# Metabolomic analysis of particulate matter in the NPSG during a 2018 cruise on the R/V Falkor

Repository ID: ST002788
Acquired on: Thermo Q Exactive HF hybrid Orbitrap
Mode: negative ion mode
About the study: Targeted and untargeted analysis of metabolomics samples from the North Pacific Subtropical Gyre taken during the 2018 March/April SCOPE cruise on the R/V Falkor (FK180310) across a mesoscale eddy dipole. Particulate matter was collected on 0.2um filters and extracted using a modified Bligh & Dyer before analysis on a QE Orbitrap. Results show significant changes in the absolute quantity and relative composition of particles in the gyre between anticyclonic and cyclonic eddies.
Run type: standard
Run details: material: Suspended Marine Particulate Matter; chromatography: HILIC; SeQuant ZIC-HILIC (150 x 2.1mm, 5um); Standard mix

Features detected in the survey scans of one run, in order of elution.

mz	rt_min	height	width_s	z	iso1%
188.057	0.58	1.2e5	8	-	-
171.067	0.59	8.1e5	9	-	-
130.040	0.59	7.7e5	6	-	-
118.040	0.59	7.6e5	9	-	-
131.035	0.59	7.4e5	9	-	-
157.051	0.59	7.2e5	7	-	-
121.051	0.59	6.6e5	17	-	-
300.980	0.59	6.0e5	8	-	-
159.067	0.59	5.8e5	9	-	-
186.078	0.59	5.6e5	8	-	-
146.071	0.59	4.3e5	8	-	-
210.078	0.59	3.9e5	6	-	-
225.089	0.59	3.8e5	5	-	-
162.066	0.59	3.8e5	5	-	-
198.078	0.59	3.7e5	5	-	-
213.089	0.59	3.3e5	11	-	-
189.077	0.59	3.1e5	17	-	-
202.073	0.59	3.0e5	10	-	-
200.094	0.59	2.9e5	8	-	-
183.067	0.59	2.8e5	4	-	-
228.089	0.59	2.6e5	7	-	-
90.009	0.59	2.6e5	4	-	-
160.051	0.59	2.6e5	10	-	-
133.040	0.59	2.6e5	4	-	-
187.062	0.59	2.5e5	8	-	-
174.067	0.59	2.4e5	8	-	-
237.089	0.59	2.1e5	12	-	-
161.046	0.59	2.1e5	14	-	-
135.067	0.59	2.0e5	22	-	-
216.089	0.59	2.0e5	18	-	-
188.094	0.59	1.9e5	7	-	-
174.078	0.59	1.8e5	9	-	-
89.013	0.59	1.7e5	14	-	-
158.046	0.59	1.7e5	12	-	-
61.009	0.59	1.5e5	42	-	-
184.062	0.59	1.5e5	8	-	-
205.073	0.59	1.4e5	6	-	-
191.093	0.59	1.3e5	14	-	-
60.974	0.59	1.3e5	8	-	-
242.105	0.59	1.2e5	6	-	-
100.984	0.63	8.1e5	77	-	-
60.957	0.63	2.9e5	53	-	-
150.030	0.63	1.3e5	18	-	-
103.039	0.64	1.2e5	16	-	-
287.114	0.64	1.1e5	9	-	-
60.870	0.66	5.8e5	19	-	-
108.019	0.66	2.6e5	16	-	-
146.024	0.66	1.2e5	27	-	-
199.062	0.66	1.2e5	6	-	-
249.977	0.67	8.0e5	167	-	-
82.029	0.67	7.0e5	4	-	-
68.013	0.67	7.0e5	5	-	-
133.051	0.67	6.7e5	9	-	-
136.051	0.67	6.4e5	5	-	-
122.035	0.67	5.9e5	4	-	-
124.051	0.67	4.5e5	5	-	-
111.055	0.67	4.3e5	4	-	-
99.019	0.67	3.5e5	6	-	-
96.056	0.67	3.3e5	14	-	-
134.071	0.67	2.9e5	3	-	-
172.062	0.67	2.9e5	20	-	-
108.056	0.67	2.6e5	6	-	-
146.035	0.67	2.3e5	20	-	-
96.008	0.67	2.2e5	10	-	-
135.055	0.67	1.9e5	17	-	-
74.024	0.67	1.8e5	18	-	-
164.082	0.67	1.4e5	8	-	-
138.030	0.67	1.1e5	7	-	-
280.265	0.67	1.1e5	9	-	-
60.983	0.69	9.7e5	9	-	-
292.906	0.69	1.3e5	11	-	-
157.086	0.69	1.2e5	14	-	-
315.145	0.70	1.5e5	25	-	-
117.055	0.70	1.1e5	13	-	-
389.871	0.72	1.3e5	9	-	-
117.091	0.75	2.0e5	25	-	-
227.341	0.75	1.9e5	9	-	-
263.114	0.75	1.3e5	24	-	-
241.108	0.75	1.2e5	39	-	-
60.983	0.76	9.5e5	20	-	-
166.054	0.76	6.8e5	92	-	-
60.967	0.76	4.9e5	11	-	-
61.006	0.76	2.0e5	33	-	-
60.979	0.76	1.4e5	8	-	-
169.097	0.78	1.3e5	10	-	-
169.086	0.80	1.3e5	36	-	-
227.336	0.81	2.0e5	10	-	-
61.010	0.81	1.7e5	8	-	-
283.907	0.81	1.6e5	10	-	-
136.076	0.81	1.4e5	55	-	-
60.974	0.83	1.7e5	25	-	-
60.967	0.84	5.3e5	15	-	-
149.994	0.87	3.5e5	147	-	-
61.017	0.89	6.5e5	13	-	-
214.080	0.89	1.7e5	30	-	-
160.051	0.89	1.5e5	10	-	-
128.034	0.89	1.2e5	14	-	-
229.144	0.90	1.6e5	32	-	-
336.889	0.92	1.9e5	27	-	-
60.870	0.93	4.7e5	9	-	-
